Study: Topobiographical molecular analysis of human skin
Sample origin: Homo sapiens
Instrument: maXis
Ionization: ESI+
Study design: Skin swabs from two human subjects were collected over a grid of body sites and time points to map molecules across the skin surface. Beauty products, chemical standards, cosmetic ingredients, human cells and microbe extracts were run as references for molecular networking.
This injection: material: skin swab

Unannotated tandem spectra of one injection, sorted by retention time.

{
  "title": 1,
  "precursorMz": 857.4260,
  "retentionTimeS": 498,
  "Mz": [105.032, 111.044, 123.044, 129.052, 149.096, 177.088, 178.092, 201.109, 205.077, 313.235, 314.240, 345.132, 346.131, 369.145, 377.196, 378.200, 399.178, 400.184, 401.211, 481.273, 499.297, 513.338, 514.340, 535.324, 545.229, 546.239, 578.300, 599.279, 623.291, 624.298, 681.380, 735.422, 745.337, 746.338, 853.511, 854.518],
  "int": [54, 22, 13, 29, 14, 100, 18, 34, 11, 29, 17, 12, 14, 15, 17, 14, 26, 13, 27, 37, 29, 11, 30, 16, 51, 20, 11, 29, 13, 21, 11, 12, 52, 16, 35, 18]
}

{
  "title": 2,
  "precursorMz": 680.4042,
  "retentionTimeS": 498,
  "Mz": [101.058, 105.031, 106.034, 111.042, 111.114, 123.042, 129.053, 177.088, 178.093, 201.106, 202.114, 269.201, 337.101, 338.106, 339.106, 341.267, 342.269, 343.269, 365.133, 366.136, 367.137, 377.193, 378.197, 379.204, 395.202, 401.216, 469.323, 505.251, 506.244, 523.247, 541.375, 542.381, 543.396, 663.409, 664.412, 665.407],
  "int": [7, 31, 4, 10, 3, 11, 4, 100, 16, 5, 4, 4, 51, 7, 6, 43, 20, 5, 62, 27, 4, 43, 13, 3, 4, 4, 3, 6, 4, 6, 14, 7, 4, 26, 4, 4]
}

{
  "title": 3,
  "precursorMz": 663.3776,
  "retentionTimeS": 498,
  "Mz": [105.031, 106.036, 107.085, 107.967, 111.042, 123.040, 141.112, 145.101, 149.135, 150.976, 173.153, 177.089, 178.089, 201.110, 204.119, 213.095, 223.136, 241.197, 261.225, 267.083, 309.274, 325.193, 337.098, 339.264, 341.267, 342.203, 342.268, 344.270, 365.140, 377.191, 378.196, 388.238, 505.237, 541.375, 564.491, 650.588],
  "int": [15, 9, 8, 7, 22, 17, 9, 7, 8, 7, 8, 100, 20, 11, 7, 7, 7, 7, 8, 9, 8, 17, 8, 7, 56, 7, 36, 7, 13, 76, 24, 8, 8, 11, 7, 8]
}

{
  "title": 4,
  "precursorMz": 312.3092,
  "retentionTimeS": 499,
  "Mz": [91.052, 105.027, 125.055, 139.987, 141.108, 149.058, 233.181, 235.128, 251.044, 254.039, 256.867],
  "int": [18, 21, 22, 25, 21, 100, 17, 19, 21, 23, 21]
}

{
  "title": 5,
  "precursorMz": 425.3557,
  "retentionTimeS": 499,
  "Mz": [105.068, 109.101, 111.116, 117.093, 121.095, 129.067, 134.914, 149.133, 161.130, 171.108, 179.145, 189.163, 191.175, 203.180, 205.193, 219.169, 219.204, 223.144, 225.113, 244.220, 245.225, 246.128, 256.208, 267.009, 271.231, 273.266, 287.268, 299.262, 312.275, 329.281, 338.097, 385.280, 386.287, 388.285, 408.363, 423.200],
  "int": [14, 16, 10, 9, 14, 10, 11, 11, 9, 11, 10, 15, 16, 10, 28, 9, 9, 10, 9, 9, 17, 9, 9, 9, 10, 9, 11, 10, 14, 24, 9, 100, 19, 11, 12, 14]
}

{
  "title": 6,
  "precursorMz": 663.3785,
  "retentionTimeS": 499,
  "Mz": [105.033, 106.033, 109.097, 111.043, 117.087, 123.042, 124.048, 141.162, 149.021, 165.089, 177.089, 178.094, 179.096, 183.097, 201.110, 233.178, 341.266, 342.267, 343.272, 365.127, 369.229, 377.194, 378.192, 379.194, 387.232, 401.214, 455.373, 483.369, 505.241, 541.368, 542.369, 543.377, 581.327, 625.465, 626.469, 660.310],
  "int": [21, 3, 3, 10, 3, 6, 3, 3, 3, 3, 100, 19, 3, 3, 8, 3, 60, 14, 5, 3, 5, 51, 11, 4, 6, 3, 8, 4, 8, 18, 7, 4, 3, 10, 4, 4]
}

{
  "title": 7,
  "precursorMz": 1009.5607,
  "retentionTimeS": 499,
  "Mz": [109.096, 129.051, 184.088, 197.119, 215.127, 216.112, 239.167, 241.074, 269.167, 278.225, 278.932, 301.195, 359.274, 421.197, 469.244, 472.267, 495.282, 523.287, 537.300, 542.365, 669.342, 683.357, 685.386, 709.401, 737.406, 751.509, 778.478, 897.484, 914.605, 923.533, 989.618, 999.707, 1005.655, 1006.637, 1007.197, 1007.663],
  "int": [49, 85, 43, 47, 60, 47, 47, 49, 45, 57, 43, 47, 45, 43, 47, 45, 77, 79, 79, 45, 87, 85, 57, 100, 62, 47, 68, 94, 45, 49, 96, 45, 83, 77, 51, 62]
}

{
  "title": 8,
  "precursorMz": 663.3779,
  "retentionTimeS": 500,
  "Mz": [101.060, 105.032, 106.031, 111.043, 123.044, 129.053, 177.089, 178.093, 191.094, 201.111, 227.195, 245.139, 269.212, 273.171, 341.266, 342.269, 343.272, 365.130, 369.220, 377.193, 378.193, 379.205, 387.233, 388.230, 395.200, 401.213, 455.372, 456.374, 483.366, 484.374, 505.234, 541.373, 542.378, 625.478, 627.474, 660.443],
  "int": [6, 14, 4, 3, 5, 6, 100, 16, 3, 4, 3, 3, 5, 3, 80, 14, 5, 3, 5, 56, 10, 3, 5, 6, 4, 4, 4, 4, 5, 3, 3, 13, 7, 3, 3, 4]
}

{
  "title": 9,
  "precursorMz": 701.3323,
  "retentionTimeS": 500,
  "Mz": [93.076, 105.031, 123.040, 163.078, 178.098, 191.111, 193.001, 193.078, 203.118, 223.068, 253.022, 253.143, 267.152, 283.155, 299.152, 337.102, 338.106, 339.111, 340.162, 343.155, 365.144, 409.214, 554.437, 573.369, 635.463, 645.536, 665.331, 697.984, 698.478, 699.388],
  "int": [6, 7, 7, 12, 7, 7, 8, 7, 8, 10, 6, 8, 6, 7, 7, 100, 31, 20, 7, 8, 7, 6, 8, 7, 6, 6, 6, 6, 10, 6]
}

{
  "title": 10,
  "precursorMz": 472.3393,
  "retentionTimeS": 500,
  "Mz": [121.033, 125.059, 141.110, 145.120, 153.052, 153.099, 154.058, 163.115, 171.064, 187.092, 199.973, 202.071, 251.999, 283.189, 284.195, 325.199, 343.205, 395.309, 398.375, 437.360, 455.371, 470.363],
  "int": [7, 7, 7, 6, 83, 8, 13, 8, 36, 9, 8, 9, 7, 100, 18, 5, 11, 6, 7, 5, 7, 7]
}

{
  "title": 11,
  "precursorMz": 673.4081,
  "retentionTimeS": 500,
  "Mz": [126.098, 129.054, 144.106, 161.093, 187.068, 205.093, 239.200, 243.171, 245.032, 247.103, 261.074, 273.169, 283.255, 295.148, 297.097, 304.082, 307.218, 313.171, 314.158, 337.096, 345.208, 354.156, 355.171, 356.761, 361.089, 366.131, 366.752, 389.230, 393.131, 393.202, 394.137, 395.255, 409.210, 421.307, 533.293, 671.392],
  "int": [50, 54, 46, 78, 50, 54, 50, 50, 43, 59, 43, 83, 46, 72, 72, 43, 43, 72, 59, 43, 46, 85, 48, 70, 52, 43, 59, 46, 100, 43, 72, 50, 57, 48, 46, 48]
}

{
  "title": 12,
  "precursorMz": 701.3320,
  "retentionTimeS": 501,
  "Mz": [105.031, 108.089, 127.147, 142.082, 163.074, 173.150, 177.089, 178.098, 193.117, 195.117, 230.209, 243.171, 246.138, 257.240, 259.163, 271.268, 273.164, 283.275, 294.879, 295.227, 337.103, 338.104, 342.995, 359.184, 369.261, 377.186, 378.201, 382.128, 391.194, 391.261, 427.229, 539.308, 564.330, 685.377, 698.407, 698.498],
  "int": [7, 12, 9, 8, 23, 9, 10, 8, 8, 8, 9, 10, 8, 8, 8, 7, 7, 8, 8, 7, 100, 20, 8, 8, 9, 7, 9, 7, 9, 8, 7, 8, 8, 8, 8, 8]
}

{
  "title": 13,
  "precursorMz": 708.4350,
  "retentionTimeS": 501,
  "Mz": [111.040, 145.098, 177.088, 189.014, 198.805, 199.075, 275.113, 277.208, 318.229, 328.241, 337.109, 341.270, 345.174, 365.133, 365.409, 366.135, 367.138, 369.253, 377.194, 379.149, 399.257, 399.304, 418.191, 477.265, 502.964, 507.369, 508.337, 523.233, 533.332, 541.397, 599.417, 663.424, 665.477, 671.473, 705.384, 705.483],
  "int": [5, 4, 9, 3, 6, 3, 4, 3, 3, 3, 6, 2, 5, 100, 5, 31, 4, 4, 6, 4, 4, 3, 3, 4, 4, 4, 3, 4, 4, 5, 4, 3, 2, 5, 5, 3]
}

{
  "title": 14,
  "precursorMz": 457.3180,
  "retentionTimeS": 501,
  "Mz": [97.094, 112.080, 121.053, 145.120, 153.053, 171.065, 214.077, 227.119, 239.176, 275.255, 283.185, 293.208, 317.176, 350.242, 358.212, 385.285, 414.180, 419.404, 439.392, 452.266, 455.331],
  "int": [43, 48, 48, 43, 100, 84, 45, 55, 55, 48, 43, 52, 45, 52, 55, 64, 48, 43, 43, 50, 84]
}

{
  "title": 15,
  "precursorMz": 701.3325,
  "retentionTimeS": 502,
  "Mz": [105.034, 109.094, 118.055, 163.070, 177.085, 229.811, 295.214, 310.281, 337.102, 337.231, 338.108, 339.103, 343.149, 344.163, 365.124, 377.205, 381.106, 402.250, 417.187, 423.223, 468.364, 501.386, 577.290, 615.416, 661.377, 668.471, 697.448, 698.396, 698.898, 699.408, 699.555],
  "int": [15, 14, 15, 26, 21, 16, 13, 14, 100, 14, 30, 26, 9, 14, 9, 24, 12, 12, 12, 15, 12, 14, 14, 12, 12, 10, 15, 19, 14, 14, 12]
}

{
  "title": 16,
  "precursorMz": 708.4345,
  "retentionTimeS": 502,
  "Mz": [105.072, 129.049, 143.003, 153.092, 169.126, 177.086, 183.097, 200.156, 205.120, 207.144, 210.116, 214.170, 218.069, 244.938, 299.207, 337.099, 340.114, 345.189, 350.197, 351.311, 363.261, 364.919, 365.133, 365.329, 366.138, 377.200, 384.998, 477.274, 485.378, 625.280, 687.971, 705.369, 705.480, 706.006, 706.367, 706.454],
  "int": [3, 3, 3, 5, 3, 3, 3, 3, 3, 4, 3, 3, 3, 3, 3, 3, 3, 3, 3, 3, 3, 4, 100, 4, 21, 4, 3, 3, 4, 3, 3, 2, 3, 3, 3, 2]
}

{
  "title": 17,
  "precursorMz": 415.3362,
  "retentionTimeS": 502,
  "Mz": [95.084, 121.064, 121.095, 129.069, 131.083, 133.100, 142.077, 144.049, 145.098, 146.109, 147.074, 149.130, 158.066, 163.110, 176.114, 177.090, 185.101, 185.124, 189.126, 201.102, 201.170, 257.214, 271.140, 271.211, 357.310, 383.349, 396.362, 397.352, 398.355, 401.214, 402.216, 413.181, 413.257, 413.302, 413.373],
  "int": [35, 33, 40, 46, 40, 48, 52, 42, 44, 33, 38, 37, 42, 38, 44, 85, 44, 31, 42, 48, 44, 42, 38, 27, 52, 42, 33, 33, 35, 100, 46, 83, 37, 42, 27]
}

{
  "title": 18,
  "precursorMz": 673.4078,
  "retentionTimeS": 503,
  "Mz": [101.058, 110.102, 111.041, 118.161, 120.969, 133.096, 135.997, 138.054, 153.025, 175.015, 196.101, 201.111, 215.181, 221.110, 273.163, 274.167, 277.199, 295.146, 313.154, 327.891, 343.223, 347.279, 353.162, 359.214, 365.142, 393.129, 401.285, 421.107, 482.387, 533.300, 552.318, 601.342, 634.439, 669.506, 670.420, 670.513],
  "int": [54, 54, 51, 54, 65, 57, 68, 54, 51, 54, 51, 51, 59, 65, 59, 100, 57, 95, 100, 57, 57, 59, 84, 54, 76, 73, 54, 65, 73, 57, 54, 57, 54, 54, 76, 97]
}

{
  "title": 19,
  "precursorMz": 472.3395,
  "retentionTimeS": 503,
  "Mz": [98.068, 107.046, 125.057, 126.060, 135.044, 153.052, 155.067, 171.063, 172.068, 175.012, 189.076, 199.166, 283.187, 284.188, 285.204, 395.311, 396.325],
  "int": [2, 7, 7, 2, 6, 29, 2, 100, 10, 2, 5, 2, 15, 4, 5, 5, 4]
}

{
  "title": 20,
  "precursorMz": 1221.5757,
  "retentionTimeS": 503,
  "Mz": [105.031, 111.040, 177.089, 178.086, 179.092, 202.112, 259.172, 273.181, 377.193, 378.207, 455.261, 473.862, 477.254, 505.178, 545.244, 613.218, 699.391, 746.345, 805.464, 823.406, 845.453, 857.345, 877.370, 899.488, 999.492, 1000.499, 1001.497, 1002.503, 1017.501, 1018.512, 1081.483, 1082.486, 1083.461, 1200.640, 1217.682, 1218.690],
  "int": [22, 12, 41, 12, 13, 12, 13, 15, 30, 13, 12, 13, 16, 12, 12, 12, 21, 14, 13, 18, 16, 13, 13, 25, 100, 71, 33, 15, 40, 23, 25, 17, 16, 15, 32, 23]
}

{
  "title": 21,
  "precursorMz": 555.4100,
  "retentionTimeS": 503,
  "Mz": [93.072, 94.064, 109.065, 125.060, 127.129, 135.118, 136.110, 145.101, 148.112, 162.093, 162.124, 177.083, 177.155, 183.234, 190.115, 191.122, 197.077, 208.129, 209.135, 220.977, 234.117, 235.116, 236.125, 236.952, 252.115, 253.070, 254.137, 259.144, 278.212, 296.191, 338.119, 366.261, 428.833, 458.835, 467.122, 551.874],
  "int": [9, 8, 7, 8, 7, 7, 7, 10, 8, 6, 7, 7, 6, 7, 19, 6, 11, 8, 6, 7, 14, 6, 23, 8, 12, 6, 100, 6, 6, 7, 9, 15, 6, 7, 8, 7]
}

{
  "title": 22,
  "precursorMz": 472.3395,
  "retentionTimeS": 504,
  "Mz": [97.064, 107.047, 125.059, 126.061, 135.042, 153.053, 154.057, 171.063, 171.096, 172.068, 173.068, 189.073, 283.185, 284.189, 395.312],
  "int": [2, 4, 12, 2, 5, 25, 2, 100, 2, 8, 4, 3, 11, 4, 4]
}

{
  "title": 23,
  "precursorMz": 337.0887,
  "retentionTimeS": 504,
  "Mz": [93.068, 100.075, 111.078, 111.117, 114.090, 123.115, 125.127, 128.102, 135.115, 139.110, 151.145, 153.163, 163.145, 170.152, 177.162, 184.170, 188.998, 205.043, 209.189, 212.200, 213.223, 219.213, 237.212, 240.238, 248.254, 254.248, 261.093, 265.167, 281.098, 303.303, 304.303, 321.312, 322.311, 334.047, 334.302, 335.217],
  "int": [18, 14, 14, 13, 14, 11, 13, 12, 12, 13, 13, 13, 19, 14, 13, 18, 15, 14, 18, 12, 14, 19, 12, 16, 12, 11, 14, 15, 12, 10, 14, 100, 21, 15, 12, 22]
}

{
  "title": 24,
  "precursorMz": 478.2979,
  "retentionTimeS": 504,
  "Mz": [81.068, 125.055, 135.040, 157.098, 171.072, 177.091, 178.101, 193.084, 199.072, 202.031, 211.090, 223.145, 225.041, 231.157, 252.119, 254.138, 277.142, 295.197, 341.039, 365.194, 366.189, 368.028, 376.317, 418.301, 435.357, 436.365, 452.233, 457.304, 475.340, 476.343],
  "int": [26, 37, 32, 26, 30, 21, 30, 27, 26, 28, 57, 31, 27, 26, 31, 21, 28, 27, 31, 23, 17, 23, 30, 25, 100, 58, 25, 26, 68, 20]
}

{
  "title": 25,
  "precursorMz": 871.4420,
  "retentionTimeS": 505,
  "Mz": [105.030, 106.038, 111.042, 177.087, 193.084, 205.086, 206.112, 207.138, 213.028, 232.186, 309.270, 327.255, 378.192, 381.110, 401.178, 417.184, 429.253, 435.362, 436.357, 478.315, 483.375, 489.316, 495.290, 500.381, 528.371, 529.290, 545.226, 557.437, 560.386, 578.310, 593.911, 599.283, 663.450, 677.106, 750.439, 869.482],
  "int": [61, 49, 45, 44, 27, 32, 25, 35, 28, 25, 26, 25, 29, 27, 44, 52, 28, 40, 32, 26, 27, 27, 31, 35, 39, 31, 32, 26, 100, 54, 26, 40, 26, 28, 28, 29]
}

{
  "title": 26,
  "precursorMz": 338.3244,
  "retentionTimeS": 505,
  "Mz": [102.086, 108.086, 109.101, 110.101, 111.081, 113.091, 114.092, 121.099, 123.112, 125.100, 128.102, 132.988, 136.118, 137.131, 139.113, 149.134, 151.146, 153.130, 153.158, 156.138, 163.146, 170.150, 182.165, 184.168, 205.195, 212.203, 213.202, 221.224, 233.221, 240.226, 270.735, 282.273, 303.305, 305.308, 321.311, 322.316],
  "int": [8, 7, 19, 9, 7, 12, 8, 13, 11, 8, 11, 7, 8, 9, 13, 17, 8, 15, 12, 9, 24, 15, 7, 17, 12, 9, 7, 11, 10, 8, 9, 15, 47, 10, 100, 40]
}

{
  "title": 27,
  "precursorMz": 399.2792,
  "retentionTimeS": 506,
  "Mz": [133.103, 177.094, 189.153, 201.108, 205.191, 245.122, 259.145, 281.171, 281.251, 299.169, 396.373, 397.297, 397.331],
  "int": [74, 56, 51, 49, 49, 100, 100, 54, 56, 64, 59, 90, 49]
}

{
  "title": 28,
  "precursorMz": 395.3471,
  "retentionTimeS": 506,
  "Mz": [91.067, 95.082, 97.104, 105.066, 109.098, 111.114, 117.070, 121.099, 123.113, 128.059, 131.085, 133.098, 134.099, 143.083, 145.099, 147.115, 157.098, 159.116, 174.132, 177.089, 178.090, 185.132, 195.121, 199.144, 213.160, 241.191, 255.208, 257.225, 261.252, 275.272, 289.286, 297.254, 301.279, 311.274, 377.319, 393.295],
  "int": [6, 7, 5, 14, 6, 8, 8, 6, 6, 9, 6, 29, 8, 10, 35, 7, 10, 24, 7, 7, 5, 6, 6, 9, 11, 14, 11, 5, 5, 8, 7, 5, 5, 5, 5, 100]
}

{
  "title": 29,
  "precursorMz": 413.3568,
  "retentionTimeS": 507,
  "Mz": [105.031, 105.067, 116.061, 120.088, 121.094, 123.116, 131.082, 132.086, 145.101, 147.066, 158.106, 159.113, 165.128, 171.002, 177.089, 177.125, 187.146, 188.142, 191.142, 205.162, 213.163, 247.236, 255.212, 261.254, 271.150, 273.025, 287.281, 301.135, 342.174, 353.322, 378.213, 395.362, 396.014, 396.365, 411.305, 411.358],
  "int": [13, 10, 7, 6, 7, 11, 9, 6, 8, 7, 6, 30, 7, 6, 30, 13, 11, 7, 9, 7, 9, 7, 17, 10, 10, 7, 7, 23, 7, 14, 8, 100, 7, 29, 12, 18]
}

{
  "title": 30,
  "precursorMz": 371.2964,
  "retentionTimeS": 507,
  "Mz": [101.056, 111.042, 112.044, 113.132, 114.133, 129.053, 130.061, 131.053, 147.062, 164.076, 189.162, 241.179, 259.189, 269.265, 313.276, 369.295, 369.382],
  "int": [19, 26, 9, 7, 8, 100, 9, 7, 36, 7, 7, 12, 8, 7, 7, 10, 4]
}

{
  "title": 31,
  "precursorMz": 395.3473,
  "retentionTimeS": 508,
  "Mz": [95.083, 105.068, 107.084, 111.115, 117.068, 119.084, 123.113, 129.068, 131.084, 133.099, 145.099, 146.104, 147.115, 149.021, 150.025, 157.100, 159.115, 161.131, 173.132, 177.161, 187.147, 199.148, 201.161, 213.161, 227.177, 241.192, 247.239, 255.208, 275.269, 276.272, 283.239, 287.274, 289.289, 315.300, 329.323, 393.294],
  "int": [5, 9, 5, 4, 4, 7, 4, 5, 7, 20, 25, 5, 14, 10, 10, 8, 25, 5, 8, 4, 4, 6, 9, 9, 5, 8, 5, 7, 8, 5, 6, 4, 6, 4, 5, 100]
}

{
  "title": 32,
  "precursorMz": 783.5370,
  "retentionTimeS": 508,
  "Mz": [101.060, 129.995, 149.020, 167.039, 184.777, 206.144, 241.089, 251.045, 253.209, 266.174, 279.157, 281.157, 301.132, 313.019, 324.169, 337.099, 338.115, 339.117, 365.131, 377.324, 393.293, 394.298, 395.304, 409.278, 413.263, 414.266, 439.288, 444.185, 446.329, 489.351, 589.267, 604.227, 767.609, 780.488, 781.443, 783.543],
  "int": [12, 6, 6, 6, 7, 5, 5, 6, 6, 6, 6, 7, 6, 5, 7, 10, 5, 5, 7, 6, 100, 19, 8, 5, 44, 17, 6, 6, 5, 6, 5, 5, 10, 7, 6, 8]
}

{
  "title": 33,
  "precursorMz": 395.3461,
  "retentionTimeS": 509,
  "Mz": [91.050, 105.065, 107.085, 109.096, 111.117, 117.068, 119.084, 121.098, 130.073, 131.081, 133.102, 135.113, 141.162, 145.098, 147.115, 155.178, 159.114, 161.131, 173.132, 177.088, 187.143, 199.149, 201.161, 207.209, 208.210, 213.162, 237.155, 241.194, 247.241, 255.207, 275.272, 289.283, 297.260, 301.290, 327.306, 393.294],
  "int": [16, 24, 16, 16, 16, 17, 14, 12, 17, 20, 13, 17, 27, 100, 15, 16, 41, 12, 24, 17, 16, 21, 15, 16, 13, 13, 17, 21, 13, 17, 29, 16, 15, 15, 14, 65]
}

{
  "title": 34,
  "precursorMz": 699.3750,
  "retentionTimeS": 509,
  "Mz": [101.057, 105.011, 105.030, 107.091, 158.026, 158.995, 163.073, 167.080, 177.089, 177.110, 178.093, 233.133, 255.197, 262.116, 262.206, 267.160, 273.177, 285.175, 322.110, 329.217, 337.102, 342.281, 356.784, 357.291, 359.259, 377.194, 378.197, 385.798, 412.361, 419.058, 423.191, 533.392, 556.403, 636.837, 679.487, 696.451],
  "int": [18, 20, 30, 17, 17, 21, 68, 21, 100, 19, 23, 17, 21, 17, 17, 30, 17, 21, 17, 17, 40, 17, 17, 17, 23, 45, 40, 23, 21, 18, 18, 17, 18, 17, 17, 22]
}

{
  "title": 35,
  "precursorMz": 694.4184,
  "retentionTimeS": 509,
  "Mz": [101.058, 102.068, 105.030, 106.035, 111.041, 123.038, 123.060, 123.076, 159.080, 177.088, 177.115, 178.094, 183.100, 191.067, 207.135, 284.273, 293.696, 301.270, 324.147, 341.265, 355.284, 355.358, 356.284, 377.196, 378.199, 393.060, 393.198, 393.289, 456.220, 506.246, 555.383, 556.376, 677.427, 679.404, 691.438, 692.903],
  "int": [5, 9, 25, 7, 9, 8, 6, 7, 7, 100, 6, 9, 6, 7, 6, 6, 8, 7, 6, 7, 57, 7, 27, 46, 13, 7, 10, 6, 6, 9, 8, 11, 11, 8, 9, 7]
}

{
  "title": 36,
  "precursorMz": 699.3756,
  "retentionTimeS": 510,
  "Mz": [105.032, 108.085, 135.078, 147.112, 163.078, 177.087, 178.093, 233.026, 243.143, 248.151, 261.113, 267.119, 299.950, 307.255, 311.308, 330.236, 343.219, 351.184, 355.286, 355.336, 356.294, 357.286, 361.239, 377.190, 378.193, 383.104, 413.246, 497.384, 545.225, 546.228, 569.253, 577.353, 661.480, 679.430, 697.404, 697.465],
  "int": [43, 17, 15, 17, 24, 100, 30, 15, 15, 17, 15, 17, 17, 26, 20, 17, 15, 16, 41, 17, 15, 27, 36, 46, 23, 17, 17, 15, 17, 28, 17, 15, 20, 20, 17, 22]
}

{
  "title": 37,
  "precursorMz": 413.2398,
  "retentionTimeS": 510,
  "Mz": [100.968, 105.031, 105.070, 111.040, 146.992, 151.145, 177.088, 178.167, 179.177, 194.814, 201.109, 203.177, 253.048, 273.023, 273.166, 284.236, 287.119, 301.143, 315.151, 366.953, 377.343, 379.327, 382.812, 394.330, 395.235, 395.360, 411.308],
  "int": [16, 14, 14, 14, 15, 18, 100, 19, 15, 15, 15, 17, 12, 15, 18, 19, 14, 16, 14, 17, 16, 14, 18, 16, 21, 43, 32]
}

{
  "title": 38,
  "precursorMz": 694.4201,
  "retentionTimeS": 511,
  "Mz": [101.060, 105.031, 106.034, 111.043, 112.084, 119.081, 123.045, 123.076, 131.087, 177.089, 178.092, 198.957, 201.107, 233.157, 249.061, 255.206, 283.232, 284.226, 292.297, 303.119, 330.181, 345.215, 355.279, 356.289, 357.295, 365.152, 366.139, 377.192, 378.197, 414.257, 439.275, 501.346, 511.354, 521.416, 555.392, 677.416],
  "int": [7, 37, 6, 7, 7, 7, 8, 8, 6, 100, 9, 6, 11, 6, 6, 7, 7, 8, 6, 10, 6, 6, 29, 13, 6, 8, 10, 33, 10, 7, 6, 6, 7, 7, 9, 14]
}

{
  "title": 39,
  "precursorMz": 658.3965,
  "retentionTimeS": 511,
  "Mz": [93.068, 107.087, 141.115, 149.079, 174.096, 177.133, 189.085, 201.122, 219.134, 219.160, 228.138, 229.134, 247.144, 251.081, 251.132, 293.159, 295.221, 297.233, 301.188, 307.225, 310.169, 313.270, 337.097, 339.231, 344.189, 351.242, 374.155, 385.251, 399.249, 422.353, 454.358, 473.265, 497.383, 590.471, 625.506, 656.491],
  "int": [36, 48, 38, 39, 36, 39, 33, 33, 63, 42, 33, 38, 61, 33, 39, 47, 42, 34, 34, 33, 33, 34, 33, 34, 36, 53, 33, 34, 53, 38, 34, 36, 39, 36, 100, 36]
}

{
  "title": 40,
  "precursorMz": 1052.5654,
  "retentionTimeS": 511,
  "Mz": [105.034, 106.032, 130.060, 177.090, 178.095, 178.130, 183.102, 201.111, 245.169, 255.154, 255.197, 273.171, 297.288, 309.284, 313.234, 354.224, 359.154, 365.134, 377.194, 384.226, 521.207, 535.319, 535.354, 561.444, 577.314, 668.365, 681.384, 735.428, 745.318, 799.370, 935.554, 945.439, 1007.044, 1021.747, 1036.602, 1050.765],
  "int": [52, 25, 26, 100, 31, 26, 29, 97, 32, 42, 25, 23, 27, 25, 81, 30, 34, 42, 51, 30, 25, 45, 25, 26, 27, 31, 61, 27, 38, 23, 29, 52, 26, 31, 25, 31]
}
